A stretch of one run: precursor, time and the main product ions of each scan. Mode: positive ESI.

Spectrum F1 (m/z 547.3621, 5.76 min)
| m/z | rel. int. |
|---|---|
| 337.1057 | 100 |
| 233.0782 | 11 |
| 338.1069 | 11 |
| 545.3427 | 11 |
| 431.2769 | 7 |
| 234.0792 | 4 |
| 545.2807 | 3 |
| 339.1122 | 3 |

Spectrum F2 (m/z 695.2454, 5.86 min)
| m/z | rel. int. |
|---|---|
| 381.1309 | 100 |
| 337.1048 | 27 |
| 382.1344 | 19 |
| 369.1948 | 4 |
| 383.1357 | 3 |
| 338.1079 | 2 |

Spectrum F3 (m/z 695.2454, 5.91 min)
| m/z | rel. int. |
|---|---|
| 381.1320 | 100 |
| 337.1057 | 30 |
| 382.1346 | 25 |
| 338.1085 | 10 |
| 369.1945 | 9 |
| 335.2207 | 8 |
| 693.4235 | 4 |
| 351.1837 | 4 |
| 383.1354 | 3 |
| 693.3566 | 3 |
| 379.1286 | 3 |
| 336.2237 | 3 |
| 369.2283 | 2 |
| 341.1948 | 2 |
| 339.1083 | 2 |
| 693.3167 | 2 |
| 383.2445 | 2 |
| 259.0849 | 2 |
| 389.1979 | 2 |

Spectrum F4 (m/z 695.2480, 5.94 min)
| m/z | rel. int. |
|---|---|
| 381.1310 | 100 |
| 337.1048 | 29 |
| 382.1338 | 22 |
| 379.1163 | 16 |
| 336.2205 | 5 |
| 693.4509 | 4 |
| 338.1104 | 4 |
| 369.1931 | 4 |
| 380.1209 | 4 |
| 335.2143 | 4 |
| 365.1348 | 3 |
| 371.2159 | 3 |
| 693.3460 | 3 |
| 381.0488 | 2 |
| 383.1395 | 2 |
| 382.0949 | 2 |

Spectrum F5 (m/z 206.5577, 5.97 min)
| m/z | rel. int. |
|---|---|
| 105.0350 | 100 |
| 197.0117 | 84 |
| 179.0026 | 35 |
| 160.9887 | 20 |
| 95.0497 | 18 |
| 77.0394 | 11 |
| 150.9834 | 11 |
| 168.9940 | 8 |
| 106.0372 | 7 |
| 198.0153 | 6 |

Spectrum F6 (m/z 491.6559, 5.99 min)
| m/z | rel. int. |
|---|---|
| 334.0966 | 100 |
| 149.0599 | 51 |
| 105.0342 | 29 |
| 475.1071 | 29 |
| 335.0993 | 12 |
| 371.0809 | 12 |
| 215.0230 | 9 |
| 389.0909 | 8 |
| 476.1100 | 8 |
| 285.0645 | 8 |
| 197.0122 | 6 |
| 150.0634 | 5 |
| 267.0544 | 5 |
| 179.0019 | 3 |
| 345.0648 | 3 |
| 372.0833 | 3 |
| 273.0779 | 2 |
| 336.0933 | 2 |
| 106.0375 | 2 |

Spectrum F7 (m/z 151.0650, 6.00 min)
| m/z | rel. int. |
|---|---|
| 105.0358 | 100 |
| 95.0500 | 29 |
| 77.0399 | 20 |
| 149.0600 | 19 |
| 106.0387 | 17 |
| 96.0533 | 4 |

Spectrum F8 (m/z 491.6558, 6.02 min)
| m/z | rel. int. |
|---|---|
| 334.0966 | 100 |
| 149.0599 | 51 |
| 105.0342 | 29 |
| 475.1073 | 29 |
| 371.0808 | 12 |
| 335.0988 | 12 |
| 215.0226 | 9 |
| 389.0910 | 8 |
| 285.0644 | 8 |
| 476.1103 | 8 |
| 197.0122 | 6 |
| 267.0546 | 5 |
| 150.0627 | 5 |
| 179.0021 | 3 |
| 345.0651 | 3 |
| 372.0844 | 3 |
| 336.0947 | 3 |
| 273.0768 | 2 |
| 106.0375 | 2 |

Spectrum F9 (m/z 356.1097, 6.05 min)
| m/z | rel. int. |
|---|---|
| 149.0597 | 100 |
| 105.0344 | 38 |
| 215.0231 | 11 |
| 197.0126 | 10 |
| 119.0502 | 9 |
| 311.0802 | 7 |
| 150.0604 | 5 |
| 285.0652 | 5 |
| 179.0007 | 5 |
| 267.0550 | 3 |
| 106.0374 | 3 |
| 181.0403 | 2 |

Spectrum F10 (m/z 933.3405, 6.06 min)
| m/z | rel. int. |
|---|---|
| 619.2255 | 100 |
| 620.2288 | 35 |
| 637.2352 | 10 |
| 621.2269 | 10 |
| 469.0480 | 8 |
| 669.3311 | 4 |
| 638.2388 | 4 |
| 373.2272 | 3 |
| 622.2269 | 2 |

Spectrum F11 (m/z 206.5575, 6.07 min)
| m/z | rel. int. |
|---|---|
| 105.0350 | 100 |
| 197.0132 | 84 |
| 179.0014 | 43 |
| 150.9840 | 21 |
| 160.9901 | 18 |
| 168.9964 | 12 |
| 77.0408 | 11 |
| 95.0510 | 10 |
| 198.0154 | 7 |
| 200.9990 | 6 |
| 166.0009 | 6 |
| 202.0174 | 5 |

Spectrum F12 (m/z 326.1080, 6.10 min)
| m/z | rel. int. |
|---|---|
| 149.0599 | 100 |
| 105.0354 | 90 |
| 199.0451 | 25 |
| 225.0599 | 23 |
| 150.0620 | 16 |
| 303.0706 | 13 |
| 106.0392 | 12 |
| 181.0340 | 8 |
| 200.0457 | 5 |

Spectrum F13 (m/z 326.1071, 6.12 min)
| m/z | rel. int. |
|---|---|
| 149.0603 | 100 |
| 105.0349 | 93 |
| 225.0617 | 18 |
| 199.0457 | 11 |
| 150.0653 | 9 |
| 207.0520 | 6 |
| 181.0353 | 6 |
| 200.0473 | 5 |

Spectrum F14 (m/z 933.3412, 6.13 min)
| m/z | rel. int. |
|---|---|
| 619.2253 | 100 |
| 620.2288 | 32 |
| 637.2345 | 11 |
| 621.2263 | 11 |
| 469.0483 | 8 |
| 638.2399 | 3 |
| 669.3328 | 3 |
| 622.2272 | 3 |

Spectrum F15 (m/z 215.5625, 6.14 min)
| m/z | rel. int. |
|---|---|
| 197.0128 | 100 |
| 105.0354 | 66 |
| 179.0017 | 49 |
| 160.9899 | 29 |
| 95.0502 | 16 |
| 77.0394 | 8 |
| 116.9999 | 6 |
| 202.0080 | 5 |
| 106.0434 | 4 |
| 198.0129 | 4 |

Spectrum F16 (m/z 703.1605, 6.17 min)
| m/z | rel. int. |
|---|---|
| 407.0571 | 100 |
| 409.0560 | 30 |
| 408.0617 | 19 |
| 389.0441 | 14 |
| 149.0602 | 7 |
| 391.0425 | 7 |
| 410.0574 | 6 |
| 337.1038 | 5 |
| 385.0389 | 4 |
| 390.0475 | 4 |
| 285.0635 | 4 |
| 197.0093 | 3 |
| 267.0523 | 3 |
| 387.2108 | 3 |
| 371.0825 | 3 |
| 403.0498 | 2 |
| 215.0215 | 2 |
| 391.1733 | 2 |
| 386.0394 | 2 |

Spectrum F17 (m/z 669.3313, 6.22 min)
| m/z | rel. int. |
|---|---|
| 337.1052 | 100 |
| 373.2276 | 74 |
| 391.2386 | 25 |
| 338.1093 | 21 |
| 355.2184 | 18 |
| 669.3349 | 12 |
| 374.2307 | 12 |
| 371.2119 | 7 |
| 233.0804 | 5 |
| 392.2383 | 4 |
| 339.2496 | 4 |
| 353.0919 | 3 |
| 356.2189 | 3 |
| 339.1022 | 2 |

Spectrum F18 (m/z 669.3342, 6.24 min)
| m/z | rel. int. |
|---|---|
| 337.1062 | 100 |
| 373.2276 | 43 |
| 338.1078 | 18 |
| 391.2394 | 16 |
| 355.2175 | 11 |
| 669.3333 | 9 |
| 374.2313 | 9 |
| 233.0768 | 7 |
| 371.2090 | 6 |
| 353.0888 | 6 |
| 339.1112 | 4 |
| 392.2411 | 4 |
| 356.2163 | 2 |

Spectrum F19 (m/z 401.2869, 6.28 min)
| m/z | rel. int. |
|---|---|
| 401.2882 | 100 |
| 215.0229 | 13 |
| 149.0573 | 6 |
| 197.0144 | 5 |
| 373.2302 | 4 |
| 399.3116 | 4 |
| 285.0619 | 3 |
| 178.9993 | 3 |
| 105.0321 | 3 |
| 267.0546 | 2 |
| 355.2144 | 2 |
| 131.9750 | 2 |

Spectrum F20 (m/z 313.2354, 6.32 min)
| m/z | rel. int. |
|---|---|
| 149.0601 | 100 |
| 105.0345 | 30 |
| 313.2364 | 15 |
| 150.0643 | 8 |
| 293.2106 | 2 |

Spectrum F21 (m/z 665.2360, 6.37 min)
| m/z | rel. int. |
|---|---|
| 351.1212 | 100 |
| 337.1053 | 77 |
| 352.1244 | 20 |
| 338.1080 | 13 |
| 663.4293 | 3 |
| 353.1278 | 3 |

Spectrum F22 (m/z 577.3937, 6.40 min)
| m/z | rel. int. |
|---|---|
| 577.3942 | 100 |
| 337.1051 | 54 |
| 261.1107 | 20 |
| 338.1082 | 8 |
| 365.1380 | 5 |
| 149.0603 | 3 |
| 366.1425 | 3 |
| 262.1133 | 2 |
| 575.3556 | 2 |
| 275.1228 | 2 |
| 575.3184 | 2 |
| 267.1575 | 2 |
| 339.1102 | 1 |
| 265.1454 | 1 |
| 133.0832 | 1 |
| 191.0911 | 1 |

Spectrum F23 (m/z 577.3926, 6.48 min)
| m/z | rel. int. |
|---|---|
| 577.3923 | 100 |
| 337.1041 | 56 |
| 261.1103 | 32 |
| 338.1073 | 12 |
| 365.1352 | 9 |
| 559.2848 | 5 |
| 233.0781 | 4 |
| 262.1156 | 4 |
| 575.3630 | 4 |
| 275.1265 | 3 |
| 395.2036 | 3 |
| 149.0611 | 2 |
| 105.0318 | 2 |
| 223.0756 | 2 |
| 123.0446 | 2 |
| 187.1168 | 2 |
| 347.2221 | 2 |
| 363.2129 | 2 |
| 277.1229 | 2 |
| 366.1378 | 2 |
| 339.1127 | 2 |
| 574.4174 | 2 |

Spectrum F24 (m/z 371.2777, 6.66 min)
| m/z | rel. int. |
|---|---|
| 371.2764 | 100 |
| 105.0328 | 15 |
| 149.0611 | 6 |
| 163.0762 | 5 |

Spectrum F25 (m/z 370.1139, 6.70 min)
| m/z | rel. int. |
|---|---|
| 105.0344 | 100 |
| 163.0764 | 49 |
| 106.0389 | 9 |
| 253.0152 | 8 |
| 209.0271 | 6 |
| 150.9829 | 5 |
| 164.0803 | 5 |
| 95.0517 | 4 |
| 212.9842 | 3 |
| 367.1407 | 3 |
| 317.0150 | 3 |
| 191.0156 | 3 |
| 237.0075 | 3 |
| 357.0454 | 3 |
| 311.0558 | 2 |
| 255.0181 | 2 |

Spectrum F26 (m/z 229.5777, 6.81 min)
| m/z | rel. int. |
|---|---|
| 215.0224 | 100 |
| 197.0116 | 76 |
| 105.0350 | 56 |
| 179.0024 | 48 |
| 160.9917 | 17 |
| 216.0269 | 10 |
| 95.0504 | 9 |
| 56.9671 | 5 |
| 198.0148 | 5 |
| 106.0363 | 5 |
| 163.0763 | 3 |
| 77.0411 | 3 |
| 131.0019 | 3 |
| 193.0165 | 3 |

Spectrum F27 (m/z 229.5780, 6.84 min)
| m/z | rel. int. |
|---|---|
| 215.0217 | 100 |
| 105.0347 | 79 |
| 197.0125 | 55 |
| 179.0008 | 35 |
| 95.0503 | 10 |
| 160.9905 | 10 |
| 106.0388 | 7 |
| 216.0260 | 6 |
| 116.9985 | 4 |
| 211.0276 | 4 |
| 198.0145 | 3 |
| 96.0539 | 3 |

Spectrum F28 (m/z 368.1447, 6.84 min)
| m/z | rel. int. |
|---|---|
| 366.1396 | 100 |
| 105.0337 | 40 |
| 365.1349 | 27 |
| 163.0752 | 14 |
| 244.1022 | 4 |
| 106.0382 | 4 |
| 243.0989 | 3 |
| 253.0157 | 3 |

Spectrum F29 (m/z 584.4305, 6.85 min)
| m/z | rel. int. |
|---|---|
| 242.2838 | 100 |
| 581.0066 | 24 |
| 581.3400 | 24 |
| 133.0856 | 20 |
| 243.2867 | 17 |
| 581.6732 | 15 |
| 247.2053 | 13 |
| 89.0605 | 13 |
| 121.0662 | 12 |
| 177.1126 | 9 |
| 124.0807 | 8 |
| 451.2314 | 8 |
| 102.0684 | 7 |
| 495.2567 | 7 |
| 407.2039 | 7 |
| 582.0091 | 5 |
| 580.6798 | 4 |
| 144.0742 | 4 |
| 291.2310 | 4 |
| 165.0890 | 4 |
| 147.0814 | 4 |
| 363.1728 | 4 |

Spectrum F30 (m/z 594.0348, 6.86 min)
| m/z | rel. int. |
|---|---|
| 133.0860 | 100 |
| 89.0596 | 60 |
| 177.1120 | 59 |
| 247.2050 | 57 |
| 121.0648 | 56 |
| 451.2300 | 48 |
| 407.2030 | 42 |
| 144.0760 | 41 |
| 166.0907 | 32 |
| 591.4080 | 32 |
| 495.2534 | 32 |
| 124.0791 | 29 |
| 291.2306 | 28 |
| 102.0681 | 22 |
| 147.0798 | 21 |
| 135.0814 | 16 |
| 165.0889 | 14 |
| 221.1386 | 14 |
| 131.0692 | 14 |
| 155.0975 | 14 |
| 592.4130 | 14 |
| 363.1773 | 13 |

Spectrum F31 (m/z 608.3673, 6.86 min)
| m/z | rel. int. |
|---|---|
| 133.0856 | 100 |
| 247.2055 | 75 |
| 177.1134 | 59 |
| 605.4243 | 51 |
| 407.2035 | 45 |
| 451.2306 | 41 |
| 89.0602 | 38 |
| 144.0776 | 35 |
| 121.0655 | 34 |
| 166.0896 | 32 |
| 495.2562 | 32 |
| 124.0795 | 32 |
| 291.2301 | 30 |
| 606.4262 | 28 |
| 221.1390 | 25 |
| 188.1020 | 23 |
| 146.0948 | 21 |
| 165.0895 | 19 |
| 102.0676 | 19 |
| 147.0791 | 17 |
| 232.1324 | 16 |
| 363.1776 | 16 |

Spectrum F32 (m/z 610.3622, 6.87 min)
| m/z | rel. int. |
|---|---|
| 610.3564 | 100 |
| 608.0167 | 42 |
| 608.3514 | 41 |
| 608.6854 | 22 |
| 133.0850 | 17 |
| 177.1118 | 10 |
| 247.2054 | 9 |
| 89.0601 | 9 |
| 144.0777 | 8 |
| 407.2044 | 8 |
| 166.0912 | 8 |
| 451.2308 | 8 |
| 495.2565 | 6 |
| 121.0659 | 6 |
| 147.0795 | 5 |
| 291.2335 | 5 |
| 124.0799 | 4 |
| 363.1814 | 4 |
| 165.0922 | 4 |
| 188.1056 | 3 |
| 539.2813 | 3 |
| 365.1349 | 3 |

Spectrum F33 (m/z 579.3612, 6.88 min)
| m/z | rel. int. |
|---|---|
| 133.0861 | 100 |
| 177.1124 | 49 |
| 121.0654 | 42 |
| 89.0603 | 42 |
| 451.2288 | 40 |
| 247.2057 | 38 |
| 407.2036 | 34 |
| 144.0775 | 29 |
| 166.0910 | 28 |
| 291.2303 | 26 |
| 495.2540 | 23 |
| 102.0680 | 18 |
| 363.1773 | 18 |
| 124.0830 | 17 |
| 147.0805 | 14 |
| 165.0909 | 13 |
| 539.2844 | 12 |
| 221.1389 | 12 |
| 452.2370 | 11 |
| 242.2847 | 11 |
| 146.0945 | 10 |

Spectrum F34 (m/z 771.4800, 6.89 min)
| m/z | rel. int. |
|---|---|
| 771.4715 | 100 |
| 133.0876 | 12 |
| 177.1150 | 7 |
| 768.9672 | 7 |
| 768.4644 | 7 |
| 247.2095 | 6 |
| 291.2355 | 6 |
| 89.0619 | 5 |
| 769.4747 | 4 |
| 144.0792 | 4 |
| 451.2391 | 3 |
| 427.1103 | 2 |
| 407.2107 | 2 |
| 124.0830 | 2 |
| 121.0667 | 2 |
| 165.0928 | 2 |
| 188.1069 | 2 |
| 495.2635 | 2 |
| 166.0935 | 2 |
| 155.1015 | 2 |
| 221.1422 | 2 |
| 175.0994 | 2 |

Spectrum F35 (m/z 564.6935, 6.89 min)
| m/z | rel. int. |
|---|---|
| 133.0881 | 100 |
| 562.4976 | 80 |
| 561.4954 | 75 |
| 247.2092 | 68 |
| 121.0670 | 68 |
| 451.2380 | 65 |
| 177.1147 | 62 |
| 561.4057 | 59 |
| 89.0619 | 52 |
| 407.2092 | 41 |
| 144.0775 | 39 |
| 291.2339 | 37 |
| 147.0823 | 36 |
| 124.0812 | 36 |
| 102.0707 | 29 |
| 495.2643 | 28 |
| 165.0930 | 26 |
| 562.4110 | 23 |
| 452.2387 | 20 |
| 408.2078 | 17 |
| 166.0931 | 17 |

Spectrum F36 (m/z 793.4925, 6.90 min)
| m/z | rel. int. |
|---|---|
| 793.4846 | 100 |
| 133.0878 | 10 |
| 790.9835 | 7 |
| 790.4746 | 7 |
| 291.2358 | 6 |
| 247.2076 | 5 |
| 177.1154 | 5 |
| 791.4897 | 5 |
| 144.0788 | 3 |
| 89.0618 | 3 |
| 166.0926 | 3 |
| 188.1055 | 2 |
| 407.2114 | 2 |
| 451.2357 | 2 |
| 124.0823 | 2 |
| 495.2617 | 2 |
| 221.1416 | 2 |
| 292.2392 | 1 |
| 121.0657 | 1 |
| 147.0818 | 1 |
| 131.0732 | 1 |
| 165.0943 | 1 |

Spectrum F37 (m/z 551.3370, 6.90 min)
| m/z | rel. int. |
|---|---|
| 551.3301 | 100 |
| 549.3232 | 82 |
| 549.6567 | 62 |
| 133.0880 | 26 |
| 451.2355 | 13 |
| 121.0654 | 13 |
| 89.0610 | 11 |
| 247.2086 | 11 |
| 177.1149 | 11 |
| 407.2111 | 9 |
| 495.2650 | 8 |
| 144.0795 | 7 |
| 165.0932 | 7 |
| 124.0819 | 6 |
| 166.0914 | 6 |
| 291.2352 | 4 |
| 363.1833 | 4 |
| 87.0470 | 4 |
| 102.0690 | 4 |
| 251.0859 | 4 |
| 85.1042 | 4 |
| 452.2431 | 3 |

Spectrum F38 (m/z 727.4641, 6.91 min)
| m/z | rel. int. |
|---|---|
| 727.4564 | 100 |
| 133.0902 | 10 |
| 724.4467 | 8 |
| 724.9492 | 7 |
| 247.2127 | 6 |
| 177.1174 | 5 |
| 291.2411 | 4 |
| 89.0631 | 4 |
| 725.4558 | 3 |
| 144.0807 | 3 |
| 121.0688 | 3 |
| 451.2430 | 2 |
| 124.0849 | 2 |
| 166.0954 | 2 |
| 102.0708 | 2 |
| 407.2162 | 2 |
| 165.0964 | 2 |
| 147.0845 | 1 |
| 146.0987 | 1 |
| 221.1443 | 1 |
| 188.1075 | 1 |
| 495.2729 | 1 |

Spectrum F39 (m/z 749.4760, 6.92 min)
| m/z | rel. int. |
|---|---|
| 749.4694 | 100 |
| 133.0904 | 10 |
| 746.4606 | 7 |
| 746.9645 | 7 |
| 247.2132 | 5 |
| 291.2400 | 5 |
| 177.1179 | 4 |
| 89.0630 | 3 |
| 747.4691 | 3 |
| 144.0812 | 3 |
| 166.0957 | 3 |
| 451.2441 | 2 |
| 121.0684 | 2 |
| 407.2159 | 2 |
| 747.9723 | 2 |
| 188.1095 | 2 |
| 495.2723 | 1 |
| 221.1459 | 1 |
| 124.0846 | 1 |
| 165.0955 | 1 |
| 147.0849 | 1 |
| 102.0715 | 1 |

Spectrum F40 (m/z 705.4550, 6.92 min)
| m/z | rel. int. |
|---|---|
| 365.1470 | 100 |
| 366.1508 | 18 |
| 133.0901 | 7 |
| 702.4338 | 6 |
| 702.9357 | 4 |
| 247.2125 | 4 |
| 177.1182 | 4 |
| 291.2409 | 3 |
| 89.0630 | 3 |
| 163.0797 | 2 |
| 703.4391 | 2 |

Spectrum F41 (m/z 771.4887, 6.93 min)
| m/z | rel. int. |
|---|---|
| 771.4835 | 100 |
| 133.0904 | 10 |
| 768.4731 | 7 |
| 768.9849 | 6 |
| 247.2128 | 6 |
| 291.2412 | 5 |
| 177.1177 | 4 |
| 144.0813 | 4 |
| 769.4928 | 4 |
| 89.0635 | 4 |
| 166.0958 | 3 |
| 451.2426 | 3 |
| 188.1094 | 2 |
| 407.2141 | 2 |
| 495.2725 | 2 |
| 121.0695 | 2 |
| 124.0851 | 2 |
| 165.0955 | 1 |
| 248.2155 | 1 |
| 147.0846 | 1 |
| 221.1444 | 1 |
| 292.2464 | 1 |

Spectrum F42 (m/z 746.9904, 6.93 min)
| m/z | rel. int. |
|---|---|
| 133.0898 | 100 |
| 247.2128 | 65 |
| 177.1182 | 53 |
| 291.2404 | 50 |
| 89.0629 | 42 |
| 144.0818 | 36 |
| 451.2437 | 27 |
| 166.0958 | 25 |
| 121.0683 | 23 |
| 407.2148 | 22 |
| 221.1451 | 21 |
| 188.1095 | 21 |
| 165.0961 | 20 |
| 495.2746 | 20 |
| 102.0715 | 18 |
| 124.0846 | 17 |
| 292.2431 | 13 |
| 147.0849 | 13 |
| 210.1241 | 11 |
| 248.2162 | 11 |
| 146.0985 | 10 |
| 155.1038 | 10 |

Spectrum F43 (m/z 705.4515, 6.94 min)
| m/z | rel. int. |
|---|---|
| 705.4460 | 100 |
| 365.1490 | 36 |
| 702.4374 | 8 |
| 133.0906 | 8 |
| 366.1523 | 7 |
| 702.9396 | 6 |
| 247.2144 | 5 |
| 291.2423 | 3 |
| 89.0638 | 3 |
| 177.1193 | 3 |
| 703.4418 | 3 |
| 121.0692 | 2 |
| 144.0831 | 2 |
| 407.2180 | 2 |
| 451.2460 | 2 |
| 166.0970 | 2 |
| 165.0957 | 1 |
| 124.0845 | 1 |
| 495.2745 | 1 |
| 102.0712 | 1 |
| 221.1465 | 1 |
| 147.0858 | 1 |

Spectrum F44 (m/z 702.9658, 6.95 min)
| m/z | rel. int. |
|---|---|
| 365.1495 | 100 |
| 133.0908 | 60 |
| 247.2139 | 41 |
| 291.2419 | 35 |
| 177.1187 | 33 |
| 89.0637 | 25 |
| 144.0823 | 24 |
| 121.0697 | 18 |
| 407.2192 | 16 |
| 166.0963 | 16 |
| 165.0973 | 16 |
| 451.2474 | 15 |
| 495.2748 | 14 |
| 147.0856 | 11 |
| 188.1102 | 11 |
| 124.0853 | 10 |
| 366.1531 | 9 |
| 248.2180 | 8 |
| 102.0718 | 8 |
| 210.1245 | 8 |
| 155.1041 | 8 |
| 221.1464 | 8 |

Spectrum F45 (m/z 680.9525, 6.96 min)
| m/z | rel. int. |
|---|---|
| 365.1482 | 100 |
| 133.0910 | 60 |
| 247.2139 | 42 |
| 337.1161 | 40 |
| 291.2428 | 27 |
| 177.1189 | 25 |
| 366.1519 | 22 |
| 144.0814 | 22 |
| 89.0631 | 20 |
| 121.0696 | 18 |
| 166.0964 | 15 |
| 451.2458 | 13 |
| 407.2166 | 13 |
| 102.0721 | 10 |
| 165.0973 | 9 |
| 147.0846 | 9 |
| 188.1095 | 9 |
| 221.1469 | 9 |
| 338.1186 | 8 |
| 124.0860 | 8 |
| 495.2734 | 8 |
| 155.1059 | 7 |

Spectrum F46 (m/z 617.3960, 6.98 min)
| m/z | rel. int. |
|---|---|
| 617.3908 | 100 |
| 614.3820 | 9 |
| 614.8830 | 7 |
| 540.0244 | 6 |
| 133.0907 | 5 |
| 247.2140 | 4 |
| 89.0638 | 3 |
| 615.3854 | 3 |
| 291.2411 | 3 |
| 478.0041 | 2 |
| 177.1193 | 2 |
| 121.0698 | 2 |
| 558.0335 | 2 |
| 144.0829 | 2 |
| 407.2167 | 1 |
| 165.0956 | 1 |
| 166.0957 | 1 |
| 102.0719 | 1 |
| 451.2482 | 1 |
| 476.0113 | 1 |
| 124.0849 | 1 |
| 456.0025 | 1 |

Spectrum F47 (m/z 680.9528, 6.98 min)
| m/z | rel. int. |
|---|---|
| 365.1494 | 100 |
| 133.0906 | 37 |
| 337.1169 | 36 |
| 247.2152 | 28 |
| 291.2415 | 23 |
| 177.1178 | 20 |
| 366.1528 | 17 |
| 89.0634 | 14 |
| 121.0690 | 14 |
| 166.0963 | 11 |
| 144.0817 | 11 |
| 407.2197 | 10 |
| 147.0851 | 10 |
| 451.2458 | 9 |
| 338.1177 | 7 |
| 495.2752 | 7 |
| 188.1088 | 7 |
| 165.0962 | 7 |
| 221.1432 | 6 |
| 146.0969 | 6 |
| 248.2189 | 5 |
| 367.1542 | 5 |

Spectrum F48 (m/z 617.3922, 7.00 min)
| m/z | rel. int. |
|---|---|
| 617.3891 | 100 |
| 614.3790 | 9 |
| 540.0233 | 8 |
| 614.8817 | 6 |
| 133.0902 | 5 |
| 247.2145 | 4 |
| 478.0038 | 3 |
| 615.3842 | 3 |
| 558.0335 | 3 |
| 177.1176 | 2 |
| 121.0694 | 2 |
| 89.0632 | 2 |
| 291.2403 | 2 |
| 144.0812 | 2 |
| 476.0074 | 2 |
| 451.2439 | 1 |
| 393.9854 | 1 |
| 407.2176 | 1 |
| 165.0976 | 1 |
| 456.0013 | 1 |
| 495.2721 | 1 |
| 166.0962 | 1 |

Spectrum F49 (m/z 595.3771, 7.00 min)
| m/z | rel. int. |
|---|---|
| 595.3748 | 100 |
| 592.3670 | 10 |
| 592.8685 | 8 |
| 133.0901 | 5 |
| 593.3680 | 4 |
| 247.2130 | 4 |
| 121.0689 | 3 |
| 89.0636 | 3 |
| 177.1177 | 3 |
| 291.2410 | 2 |
| 451.2445 | 2 |
| 144.0825 | 2 |
| 165.0960 | 2 |
| 407.2174 | 1 |
| 147.0861 | 1 |
| 495.2694 | 1 |
| 102.0708 | 1 |
| 124.0854 | 1 |
| 166.0961 | 1 |
| 593.8704 | 1 |
| 593.7025 | 1 |
| 188.1084 | 1 |

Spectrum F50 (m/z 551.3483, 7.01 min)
| m/z | rel. int. |
|---|---|
| 551.3467 | 100 |
| 548.3388 | 10 |
| 548.8401 | 8 |
| 549.3358 | 7 |
| 133.0903 | 5 |
| 247.2133 | 4 |
| 549.6697 | 4 |
| 89.0630 | 3 |
| 121.0685 | 3 |
| 177.1171 | 2 |
| 144.0813 | 2 |
| 407.2159 | 2 |
| 451.2460 | 2 |
| 165.0957 | 2 |
| 147.0857 | 2 |
| 495.2733 | 2 |
| 291.2415 | 1 |
| 166.0961 | 1 |
| 102.0712 | 1 |
| 363.1897 | 1 |
| 549.8411 | 1 |
| 124.0847 | 1 |

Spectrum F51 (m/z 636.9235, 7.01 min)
| m/z | rel. int. |
|---|---|
| 133.0903 | 100 |
| 247.2125 | 69 |
| 177.1181 | 55 |
| 291.2411 | 42 |
| 89.0640 | 41 |
| 121.0691 | 38 |
| 451.2460 | 32 |
| 166.0959 | 27 |
| 407.2162 | 26 |
| 337.1163 | 25 |
| 144.0819 | 25 |
| 495.2734 | 24 |
| 124.0856 | 20 |
| 102.0725 | 18 |
| 147.0844 | 16 |
| 165.0970 | 16 |
| 221.1429 | 15 |
| 149.1007 | 15 |
| 188.1079 | 15 |
| 633.4365 | 14 |
| 363.1898 | 11 |
| 155.1050 | 11 |

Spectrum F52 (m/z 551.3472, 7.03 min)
| m/z | rel. int. |
|---|---|
| 551.3463 | 100 |
| 548.3373 | 10 |
| 548.8412 | 8 |
| 549.3376 | 7 |
| 133.0901 | 5 |
| 247.2134 | 4 |
| 121.0684 | 4 |
| 89.0640 | 3 |
| 549.6642 | 2 |
| 177.1166 | 2 |
| 291.2407 | 2 |
| 124.0840 | 2 |
| 451.2434 | 2 |
| 495.2713 | 1 |
| 407.2193 | 1 |
| 102.0717 | 1 |
| 144.0802 | 1 |
| 147.0856 | 1 |
| 165.0955 | 1 |
| 292.2440 | 1 |
| 149.0977 | 1 |
| 549.8374 | 1 |

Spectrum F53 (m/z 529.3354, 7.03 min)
| m/z | rel. int. |
|---|---|
| 529.3330 | 100 |
| 526.3239 | 13 |
| 526.8263 | 8 |
| 133.0903 | 6 |
| 121.0678 | 5 |
| 177.1174 | 4 |
| 247.2129 | 4 |
| 527.3281 | 4 |
| 89.0644 | 4 |
| 147.0851 | 3 |
| 407.2169 | 2 |
| 451.2444 | 2 |
| 165.0958 | 2 |
| 144.0831 | 2 |
| 363.1899 | 2 |
| 85.1053 | 1 |
| 149.0985 | 1 |
| 452.2470 | 1 |
| 166.0976 | 1 |
| 251.0864 | 1 |
| 495.2681 | 1 |
| 504.3120 | 1 |

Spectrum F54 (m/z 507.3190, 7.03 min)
| m/z | rel. int. |
|---|---|
| 507.3195 | 100 |
| 505.3088 | 22 |
| 504.3107 | 16 |
| 504.8126 | 9 |
| 121.0690 | 7 |
| 133.0907 | 7 |
| 247.2132 | 6 |
| 89.0629 | 5 |
| 251.0889 | 5 |
| 147.0854 | 3 |
| 177.1174 | 3 |
| 451.2442 | 2 |
| 233.0781 | 2 |
| 407.2173 | 2 |
| 166.0982 | 2 |
| 277.1049 | 2 |
| 291.2401 | 2 |
| 482.2912 | 1 |
| 85.1058 | 1 |
| 240.1175 | 1 |

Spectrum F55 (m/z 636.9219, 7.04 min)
| m/z | rel. int. |
|---|---|
| 133.0901 | 100 |
| 247.2135 | 70 |
| 177.1174 | 54 |
| 144.0815 | 50 |
| 291.2413 | 47 |
| 121.0689 | 46 |
| 337.1156 | 38 |
| 89.0636 | 35 |
| 166.0947 | 34 |
| 184.0794 | 33 |
| 451.2455 | 30 |
| 407.2148 | 28 |
| 495.2675 | 28 |
| 147.0855 | 25 |
| 165.0978 | 23 |
| 338.1186 | 19 |
| 149.1020 | 18 |
| 124.0859 | 18 |
| 633.4349 | 18 |
| 221.1454 | 18 |
| 188.1083 | 15 |
| 102.0706 | 14 |

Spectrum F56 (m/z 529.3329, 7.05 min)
| m/z | rel. int. |
|---|---|
| 529.3317 | 100 |
| 526.3217 | 10 |
| 526.8232 | 9 |
| 133.0897 | 5 |
| 527.3284 | 5 |
| 121.0681 | 4 |
| 89.0634 | 4 |
| 247.2124 | 3 |
| 102.0696 | 2 |
| 177.1168 | 2 |
| 144.0821 | 2 |
| 451.2360 | 2 |
| 124.0840 | 2 |
| 407.2145 | 2 |
| 495.2678 | 2 |
| 147.0867 | 2 |
| 527.8272 | 1 |
| 291.2381 | 1 |
| 526.6587 | 1 |
| 135.0845 | 1 |
| 149.1007 | 1 |
| 363.1853 | 1 |

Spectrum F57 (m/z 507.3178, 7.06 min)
| m/z | rel. int. |
|---|---|
| 507.3186 | 100 |
| 505.3056 | 17 |
| 504.3096 | 13 |
| 504.8112 | 11 |
| 121.0677 | 9 |
| 247.2117 | 5 |
| 89.0628 | 5 |
| 133.0884 | 4 |
| 277.1062 | 4 |
| 149.0623 | 4 |
| 451.2478 | 3 |
| 147.0824 | 3 |
| 218.1018 | 3 |
| 149.0992 | 3 |
| 407.2173 | 3 |
| 291.2404 | 2 |
| 240.1190 | 2 |
| 435.1609 | 2 |
| 495.2646 | 2 |
| 233.0780 | 2 |
| 177.1147 | 2 |
| 251.0857 | 2 |

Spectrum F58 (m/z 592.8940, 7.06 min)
| m/z | rel. int. |
|---|---|
| 133.0896 | 100 |
| 247.2105 | 63 |
| 89.0636 | 51 |
| 121.0676 | 46 |
| 291.2377 | 34 |
| 451.2416 | 34 |
| 144.0811 | 33 |
| 177.1169 | 32 |
| 166.0954 | 31 |
| 407.2135 | 24 |
| 165.0954 | 22 |
| 589.4080 | 21 |
| 102.0708 | 20 |
| 590.4091 | 17 |
| 495.2694 | 17 |
| 147.0840 | 16 |
| 149.0999 | 15 |
| 85.1051 | 15 |
| 363.1875 | 15 |
| 221.1433 | 14 |
| 248.2154 | 14 |
| 124.0834 | 14 |

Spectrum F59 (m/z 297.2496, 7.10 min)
| m/z | rel. int. |
|---|---|
| 183.1433 | 100 |
| 153.1310 | 72 |
| 95.0882 | 64 |
| 107.0885 | 48 |
| 158.1943 | 40 |
| 81.0735 | 35 |
| 169.1638 | 33 |
| 93.0733 | 33 |
| 169.1258 | 32 |
| 109.1034 | 30 |
| 186.2263 | 29 |
| 135.1202 | 26 |
| 121.1042 | 23 |
| 251.2421 | 21 |
| 83.0900 | 19 |
| 155.1479 | 15 |
| 79.0582 | 14 |
| 215.0209 | 12 |
| 127.1142 | 10 |
| 105.0756 | 10 |
| 184.1461 | 10 |
| 207.0632 | 10 |

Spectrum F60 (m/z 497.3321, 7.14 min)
| m/z | rel. int. |
|---|---|
| 497.3326 | 100 |
| 494.3253 | 11 |
| 433.2032 | 7 |
| 133.0897 | 6 |
| 494.8278 | 6 |
| 495.2954 | 6 |
| 495.3213 | 6 |
| 451.2207 | 4 |
| 89.0625 | 3 |
| 177.1178 | 3 |
| 241.2232 | 3 |
| 109.1035 | 2 |
| 165.0989 | 2 |
| 85.1040 | 2 |
| 207.0560 | 2 |
| 251.0826 | 2 |
| 166.0947 | 2 |
| 121.0652 | 2 |
| 199.0990 | 2 |

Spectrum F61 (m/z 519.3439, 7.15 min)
| m/z | rel. int. |
|---|---|
| 519.3452 | 100 |
| 517.3865 | 61 |
| 516.3345 | 7 |
| 133.0894 | 5 |
| 516.8384 | 5 |
| 89.0620 | 3 |
| 474.1939 | 3 |
| 177.1179 | 3 |
| 121.0705 | 2 |
| 449.1759 | 2 |
| 451.2382 | 2 |
| 144.0799 | 2 |
| 124.0801 | 2 |
| 494.8221 | 2 |
| 166.0988 | 2 |
| 517.2338 | 2 |

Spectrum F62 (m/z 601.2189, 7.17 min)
| m/z | rel. int. |
|---|---|
| 601.2198 | 100 |
| 381.1053 | 24 |
| 233.0837 | 15 |
| 479.1781 | 5 |
| 382.1067 | 5 |
| 133.0902 | 3 |
| 234.0882 | 2 |
| 599.3718 | 2 |
| 365.1450 | 2 |
| 261.1159 | 2 |
| 480.1855 | 1 |
| 89.0632 | 1 |
| 177.1156 | 1 |
| 163.0806 | 1 |
| 598.3954 | 1 |
| 105.0375 | 1 |
| 451.2407 | 1 |
| 383.1178 | 1 |
| 121.0689 | 1 |
| 221.1421 | 1 |
| 144.0796 | 1 |

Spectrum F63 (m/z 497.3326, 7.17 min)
| m/z | rel. int. |
|---|---|
| 497.3304 | 100 |
| 494.3217 | 15 |
| 494.8244 | 8 |
| 495.3299 | 7 |
| 433.2041 | 6 |
| 89.0640 | 5 |
| 133.0924 | 5 |
| 495.2984 | 4 |
| 451.2151 | 4 |
| 177.1179 | 3 |
| 121.0672 | 2 |
| 105.0383 | 2 |
| 277.1014 | 2 |
| 102.0727 | 2 |
| 241.2231 | 2 |
| 147.0827 | 1 |
| 159.1193 | 1 |
| 135.1252 | 1 |

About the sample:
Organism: Homo sapiens
Mass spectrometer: maXis
Preparation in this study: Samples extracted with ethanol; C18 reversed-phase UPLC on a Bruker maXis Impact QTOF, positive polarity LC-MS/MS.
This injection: clinical group: healthy late preterm infant; material: skin swab; method: C18 RP-UPLC maXis Impact positive mode
